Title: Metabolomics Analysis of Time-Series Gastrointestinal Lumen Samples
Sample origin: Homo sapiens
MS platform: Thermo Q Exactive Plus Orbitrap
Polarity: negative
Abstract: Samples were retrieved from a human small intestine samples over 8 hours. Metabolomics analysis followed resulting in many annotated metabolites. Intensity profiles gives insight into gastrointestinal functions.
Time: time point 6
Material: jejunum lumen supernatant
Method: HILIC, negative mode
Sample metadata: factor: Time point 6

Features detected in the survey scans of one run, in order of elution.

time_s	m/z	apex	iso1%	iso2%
500	247.045	2.0e5	12	-
500	116.927	3.3e5	-	-
500	423.113	8.7e4	22	-
501	304.150	1.7e5	13	-
501	110.984	3.4e5	-	-
501	78.957	2.7e5	-	-
501	61.987	1.6e5	-	-
501	75.007	1.5e5	-	-
501	178.971	1.5e5	-	-
501	395.156	1.0e5	14	-
501	161.044	3.6e5	-	-
501	244.129	1.0e5	-	-
502	347.074	5.9e5	13	32
502	118.049	3.0e5	-	-
502	87.007	1.6e5	-	-
502	228.992	1.3e5	-	-
502	215.102	1.1e5	-	-
502	226.995	3.8e5	-	-
503	295.066	2.4e5	14	-
503	186.037	2.9e5	7	-
503	159.076	2.0e5	-	-
503	61.987	1.4e5	-	-
503	304.033	1.0e5	-	-
503	138.969	8.4e4	-	-
504	258.978	1.4e5	-	-
504	259.090	8.7e4	-	-
504	176.008	8.1e4	-	-
504	435.187	7.6e4	18	-
504	264.122	2.7e5	9	-
504	300.129	1.1e5	-	-
504	74.023	9.3e4	-	-
504	133.013	4.1e5	-	-
504	269.153	2.9e5	9	-
504	122.074	2.8e5	11	6
504	264.009	2.7e5	10	-
504	305.160	2.0e5	10	-
504	75.029	1.6e5	-	-
504	181.040	1.2e5	-	-
504	269.087	8.4e4	-	-
504	111.007	8.3e4	-	-
504	142.997	8.2e4	-	-
505	191.068	5.3e5	6	-
505	182.056	1.2e5	-	-
505	465.197	1.1e5	14	-
505	305.063	1.0e5	-	-
505	143.950	8.2e4	-	-
505	259.056	8.0e4	-	-
505	157.930	8.0e4	-	-
505	297.047	7.5e4	-	-
505	133.013	2.9e5	-	-
505	245.113	2.6e5	12	-
505	187.087	2.5e5	8	-
505	267.098	1.1e5	6	-
506	161.044	3.8e5	-	-
506	132.866	3.2e5	-	-
506	351.092	1.7e5	-	-
506	448.305	8.6e4	-	-
506	498.288	8.1e4	-	-
506	464.300	7.5e4	31	-
506	231.098	2.7e5	11	-
506	331.161	2.1e5	14	-
507	219.050	2.4e5	8	-
507	61.987	1.3e5	-	-
508	159.076	5.0e5	6	-
508	100.932	2.2e5	-	-
508	321.082	3.9e5	14	3
508	300.083	1.0e5	-	-
509	203.102	4.7e5	9	-
509	448.305	9.6e4	-	-
509	498.288	9.2e4	-	-
509	464.300	8.0e4	-	-
509	116.927	2.1e5	-	-
509	304.150	1.8e5	14	-
509	248.960	7.8e4	-	-
510	132.866	3.9e5	-	-
510	457.116	1.8e5	16	-
510	75.007	1.5e5	-	-
510	406.119	1.5e5	15	-
510	535.150	1.1e5	23	-
510	102.947	8.0e4	-	-
510	359.118	4.2e5	15	4
510	376.108	8.5e4	-	-
511	133.013	2.8e5	-	-
511	116.927	2.3e5	-	-
511	101.023	1.7e5	-	-
511	171.076	1.6e5	8	6
512	75.007	1.5e5	-	-
512	290.087	2.0e5	-	-
512	229.045	1.3e5	-	-
512	281.087	8.8e4	-	-
513	132.866	3.6e5	-	-
513	207.050	3.0e5	8	-
513	460.166	7.2e4	-	-
513	113.023	1.4e5	-	-
513	513.192	8.0e4	24	-
514	549.166	2.4e5	21	-
514	465.197	9.2e4	22	-
514	683.224	6.1e5	27	8
514	533.134	5.1e5	22	-
514	404.103	5.0e5	13	4
